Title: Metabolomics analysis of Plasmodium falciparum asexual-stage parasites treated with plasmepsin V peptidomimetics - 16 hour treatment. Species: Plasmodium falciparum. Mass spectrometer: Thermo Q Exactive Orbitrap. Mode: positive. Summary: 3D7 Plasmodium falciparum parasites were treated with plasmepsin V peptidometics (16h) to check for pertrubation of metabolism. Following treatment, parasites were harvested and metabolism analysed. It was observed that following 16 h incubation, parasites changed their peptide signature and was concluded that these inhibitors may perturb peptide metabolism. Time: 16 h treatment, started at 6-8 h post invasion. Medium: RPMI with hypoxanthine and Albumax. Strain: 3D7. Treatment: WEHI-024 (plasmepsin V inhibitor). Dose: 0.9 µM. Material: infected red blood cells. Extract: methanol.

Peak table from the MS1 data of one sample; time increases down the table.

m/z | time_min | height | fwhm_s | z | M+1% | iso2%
400.243 | 16.80 | 4.7e4 | 20 | - | - | -
130.966 | 16.80 | 4.5e4 | 15 | - | - | -
230.247 | 16.80 | 4.1e4 | 10 | - | - | -
682.517 | 16.80 | 3.9e4 | 5 | - | - | -
251.164 | 16.81 | 7.1e4 | 11 | - | - | -
342.265 | 16.81 | 3.8e4 | 7 | - | - | -
151.096 | 16.83 | 5.5e4 | 32 | - | - | -
582.670 | 16.83 | 3.6e4 | 6 | - | - | -
332.257 | 16.83 | 3.6e4 | 16 | - | - | -
373.046 | 16.86 | 4.2e4 | 16 | - | - | -
302.565 | 16.88 | 5.5e4 | 4 | - | - | -
340.190 | 16.88 | 5.1e4 | 11 | - | - | -
744.081 | 16.90 | 1.0e5 | 17 | 1 | 37 | -
280.162 | 16.90 | 3.5e4 | 27 | - | - | -
280.187 | 16.91 | 2.8e5 | 22 | - | - | -
372.544 | 16.91 | 1.7e5 | 15 | - | - | -
337.171 | 16.91 | 1.2e5 | 16 | - | - | -
340.203 | 16.91 | 5.9e4 | 27 | - | - | -
498.401 | 16.91 | 4.6e4 | 11 | - | - | -
244.201 | 16.91 | 3.8e4 | 22 | - | - | -
622.725 | 16.95 | 4.1e4 | 21 | - | - | -
261.037 | 16.98 | 7.0e4 | 17 | - | - | -
225.016 | 16.98 | 4.4e4 | 14 | - | - | -
227.213 | 16.98 | 3.7e4 | 10 | - | - | -
221.024 | 16.99 | 2.6e5 | 16 | - | - | -
298.993 | 16.99 | 1.0e5 | 13 | - | - | -
243.026 | 16.99 | 4.0e4 | 10 | - | - | -
278.063 | 17.01 | 9.8e4 | 14 | - | - | -
427.094 | 17.01 | 9.8e4 | 13 | - | - | -
336.948 | 17.01 | 8.0e4 | 13 | - | - | -
452.358 | 17.01 | 5.8e4 | 4 | - | - | -
298.813 | 17.03 | 5.0e4 | 28 | - | - | -
220.030 | 17.04 | 2.7e5 | 15 | - | - | -
342.265 | 17.04 | 3.5e4 | 8 | - | - | -
332.788 | 17.06 | 6.0e4 | 37 | - | - | -
203.052 | 17.06 | 4.0e4 | 12 | - | - | -
340.293 | 17.09 | 5.3e4 | 23 | - | - | -
374.155 | 17.11 | 1.1e5 | 14 | 1 | 23 | -
351.250 | 17.11 | 3.6e4 | 13 | - | - | -
158.154 | 17.16 | 4.3e4 | 20 | - | - | -
212.074 | 17.16 | 3.9e4 | 16 | - | - | -
196.133 | 17.18 | 3.6e4 | 4 | - | - | -
94.929 | 17.19 | 2.6e5 | 8 | - | - | -
250.843 | 17.19 | 7.4e4 | 55 | - | - | -
173.081 | 17.21 | 5.3e4 | 210 | - | - | -
286.820 | 17.21 | 3.9e4 | 14 | - | - | -
97.991 | 17.23 | 8.5e4 | 39 | - | - | -
310.829 | 17.23 | 6.1e4 | 18 | - | - | -
1032.359 | 17.23 | 5.8e4 | 16 | 1 | 51 | -
216.868 | 17.23 | 4.5e4 | 23 | - | - | -
222.110 | 17.24 | 5.5e4 | 25 | - | - | -
525.197 | 17.24 | 3.7e4 | 5 | - | - | -
113.107 | 17.26 | 6.1e4 | 27 | - | - | -
290.918 | 17.26 | 5.0e4 | 11 | - | - | -
252.962 | 17.28 | 1.1e5 | 13 | - | - | -
199.033 | 17.28 | 3.9e4 | 9 | - | - | -
116.034 | 17.28 | 3.6e4 | 11 | - | - | -
159.040 | 17.29 | 1.1e5 | 12 | - | - | -
1049.386 | 17.29 | 7.7e4 | 12 | 1 | 46 | -
195.065 | 17.29 | 3.9e4 | 9 | - | - | -
1071.318 | 17.34 | 7.3e4 | 15 | 1 | 41 | -
415.992 | 17.34 | 5.2e4 | 10 | - | - | -
209.069 | 17.36 | 1.1e5 | 28 | - | - | -
554.640 | 17.36 | 4.4e4 | 9 | - | - | -
221.042 | 17.36 | 4.2e4 | 14 | - | - | -
351.252 | 17.36 | 3.9e4 | 6 | - | - | -
163.075 | 17.36 | 3.7e4 | 8 | - | - | -
340.329 | 17.38 | 6.8e4 | 13 | - | - | -
711.048 | 17.38 | 5.2e4 | 15 | - | - | -
257.152 | 17.38 | 4.1e4 | 17 | - | - | -
453.449 | 17.38 | 3.6e4 | 7 | - | - | -
340.081 | 17.39 | 2.3e5 | 14 | - | - | -
1070.314 | 17.39 | 1.4e5 | 12 | - | - | -
378.036 | 17.39 | 1.2e5 | 12 | - | - | -
653.113 | 17.39 | 9.0e4 | 12 | 1 | 30 | -
413.790 | 17.39 | 7.8e4 | 28 | - | - | -
175.119 | 17.39 | 5.1e4 | 13 | - | - | -
212.074 | 17.39 | 4.9e4 | 58 | - | - | -
484.275 | 17.41 | 1.6e5 | 17 | - | - | -
689.067 | 17.43 | 1.3e5 | 14 | 1 | 33 | 36
727.024 | 17.43 | 1.2e5 | 13 | 1 | 29 | 48
764.975 | 17.43 | 4.6e4 | 6 | - | - | -
243.644 | 17.44 | 7.7e4 | 21 | - | - | -
347.166 | 17.44 | 7.2e4 | 13 | - | - | -
484.115 | 17.44 | 5.3e4 | 6 | - | - | -
616.169 | 17.44 | 5.1e4 | 14 | - | - | -
212.134 | 17.44 | 3.6e4 | 11 | - | - | -
346.047 | 17.46 | 8.3e4 | 20 | - | - | -
635.139 | 17.46 | 8.2e4 | 13 | 1 | 37 | -
908.262 | 17.46 | 6.2e4 | 11 | - | - | -
485.280 | 17.46 | 4.3e4 | 19 | - | - | -
398.324 | 17.46 | 4.2e4 | 5 | - | - | -
174.087 | 17.46 | 4.1e4 | 6 | - | - | -
326.056 | 17.46 | 4.1e4 | 7 | - | - | -
163.133 | 17.46 | 3.5e4 | 5 | - | - | -
787.043 | 17.48 | 7.2e4 | 12 | - | - | -
194.033 | 17.48 | 6.3e4 | 29 | - | - | -
673.095 | 17.48 | 5.2e4 | 9 | - | - | -
302.565 | 17.49 | 4.9e4 | 7 | - | - | -
212.116 | 17.49 | 4.7e4 | 32 | - | - | -
824.999 | 17.49 | 3.8e4 | 10 | - | - | -
227.199 | 17.51 | 6.2e4 | 145 | - | - | -
150.027 | 17.51 | 5.1e4 | 13 | - | - | -
244.201 | 17.51 | 4.4e4 | 7 | - | - | -
88.076 | 17.54 | 4.0e4 | 21 | - | - | -
112.050 | 17.54 | 3.5e4 | 8 | - | - | -
462.349 | 17.58 | 4.8e4 | 12 | - | - | -
194.877 | 17.59 | 1.1e5 | 61 | - | - | -
319.160 | 17.59 | 5.6e4 | 14 | - | - | -
199.169 | 17.59 | 4.8e4 | 5 | - | - | -
205.118 | 17.59 | 4.5e4 | 14 | - | - | -
224.956 | 17.61 | 5.1e4 | 14 | - | - | -
187.000 | 17.63 | 7.6e4 | 23 | - | - | -
234.833 | 17.63 | 4.8e4 | 9 | - | - | -
383.217 | 17.63 | 3.7e4 | 11 | - | - | -
302.565 | 17.66 | 4.9e4 | 13 | 3 | 71 | -
239.139 | 17.66 | 4.0e4 | 17 | - | - | -
286.820 | 17.68 | 4.9e4 | 7 | - | - | -
100.112 | 17.69 | 1.1e5 | 315 | - | - | -
132.102 | 17.69 | 5.0e4 | 84 | - | - | -
160.901 | 17.71 | 1.1e5 | 72 | - | - | -
196.878 | 17.71 | 7.8e4 | 51 | - | - | -
230.853 | 17.71 | 6.0e4 | 33 | - | - | -
508.002 | 17.73 | 6.4e4 | 76 | - | - | -
97.991 | 17.74 | 1.2e5 | 24 | - | - | -
265.886 | 17.76 | 3.6e4 | 36 | - | - | -
233.924 | 17.78 | 5.0e4 | 42 | - | - | -
178.903 | 17.79 | 7.0e4 | 40 | - | - | -
249.071 | 17.81 | 5.5e4 | 12 | - | - | -
342.265 | 17.81 | 4.5e4 | 18 | - | - | -
262.139 | 17.81 | 4.1e4 | 16 | - | - | -
234.869 | 17.83 | 5.6e4 | 33 | - | - | -
112.931 | 17.83 | 5.0e4 | 30 | - | - | -
97.991 | 17.84 | 1.3e5 | 11 | - | - | -
130.966 | 17.86 | 4.0e4 | 9 | - | - | -
279.158 | 17.88 | 1.5e5 | 255 | - | - | -
340.315 | 17.88 | 5.9e4 | 13 | - | - | -
285.742 | 17.89 | 5.1e4 | 30 | - | - | -
214.879 | 17.93 | 4.8e4 | 40 | - | - | -
158.922 | 17.95 | 6.8e4 | 49 | - | - | -
270.845 | 17.96 | 3.8e4 | 9 | - | - | -
144.927 | 18.01 | 4.8e4 | 25 | - | - | -
177.957 | 18.06 | 5.8e4 | 45 | - | - | -
218.984 | 18.08 | 7.1e4 | 49 | - | - | -
1032.359 | 18.13 | 5.3e4 | 14 | 1 | 50 | -
235.118 | 18.15 | 8.5e4 | 316 | - | - | -
340.203 | 18.15 | 5.6e4 | 85 | - | - | -
227.152 | 18.15 | 5.4e4 | 60 | - | - | -
340.717 | 18.15 | 4.6e4 | 53 | - | - | -
97.991 | 18.16 | 1.7e5 | 15 | - | - | -
453.465 | 18.16 | 5.3e4 | 7 | - | - | -
294.206 | 18.16 | 4.7e4 | 9 | - | - | -
212.134 | 18.16 | 4.6e4 | 7 | - | - | -
340.839 | 18.16 | 3.8e4 | 5 | - | - | -
168.989 | 18.21 | 5.2e4 | 12 | - | - | -
249.205 | 18.23 | 3.6e4 | 24 | - | - | -
340.191 | 18.28 | 5.8e4 | 7 | - | - | -
195.968 | 18.28 | 4.2e4 | 39 | - | - | -
227.139 | 18.28 | 3.7e4 | 16 | - | - | -
453.239 | 18.28 | 3.6e4 | 14 | - | - | -
97.991 | 18.30 | 1.7e5 | 12 | - | - | -
340.293 | 18.30 | 5.1e4 | 45 | - | - | -
188.115 | 18.31 | 1.4e5 | 12 | 2 | 21 | -
375.224 | 18.31 | 5.3e4 | 11 | - | - | -
453.428 | 18.31 | 3.6e4 | 19 | - | - | -
174.887 | 18.37 | 5.7e4 | 39 | - | - | -
158.912 | 18.38 | 5.4e4 | 59 | - | - | -
130.966 | 18.38 | 3.9e4 | 5 | - | - | -
177.054 | 18.38 | 3.5e4 | 11 | - | - | -
453.395 | 18.42 | 4.5e4 | 15 | - | - | -
97.991 | 18.45 | 1.5e5 | 9 | - | - | -
393.312 | 18.52 | 4.3e4 | 19 | - | - | -
165.055 | 18.52 | 3.7e4 | 6 | - | - | -
310.008 | 18.55 | 1.4e5 | 13 | - | - | -
606.083 | 18.55 | 9.0e4 | 12 | 1 | 26 | -
314.964 | 18.55 | 4.3e4 | 12 | - | - | -
330.938 | 18.55 | 4.0e4 | 14 | - | - | -
378.057 | 18.57 | 1.9e5 | 16 | 1 | 10 | -
394.030 | 18.57 | 1.7e5 | 16 | 1 | 15 | 13
416.012 | 18.57 | 5.9e4 | 16 | - | - | -
529.949 | 18.57 | 4.1e4 | 16 | - | - | -
435.049 | 18.57 | 3.6e4 | 8 | - | - | -
491.995 | 18.58 | 5.3e4 | 12 | - | - | -
257.152 | 18.58 | 5.0e4 | 25 | - | - | -
183.065 | 18.58 | 4.8e4 | 17 | - | - | -
167.034 | 18.60 | 1.2e5 | 137 | - | - | -
513.978 | 18.60 | 6.7e4 | 15 | - | - | -
163.075 | 18.60 | 4.0e4 | 4 | - | - | -
349.766 | 18.62 | 7.7e4 | 75 | - | - | -
358.072 | 18.63 | 5.8e4 | 14 | - | - | -
227.151 | 18.63 | 5.2e4 | 12 | - | - | -
212.079 | 18.65 | 3.6e4 | 14 | - | - | -
292.941 | 18.67 | 7.5e4 | 19 | - | - | -
153.957 | 18.67 | 4.0e4 | 12 | - | - | -
276.196 | 18.70 | 6.8e4 | 200 | - | - | -
236.985 | 18.70 | 5.8e4 | 24 | - | - | -
176.961 | 18.72 | 7.9e4 | 21 | - | - | -
212.116 | 18.72 | 4.3e4 | 84 | - | - | -
310.086 | 18.72 | 4.1e4 | 18 | - | - | -
177.948 | 18.72 | 3.9e4 | 27 | - | - | -
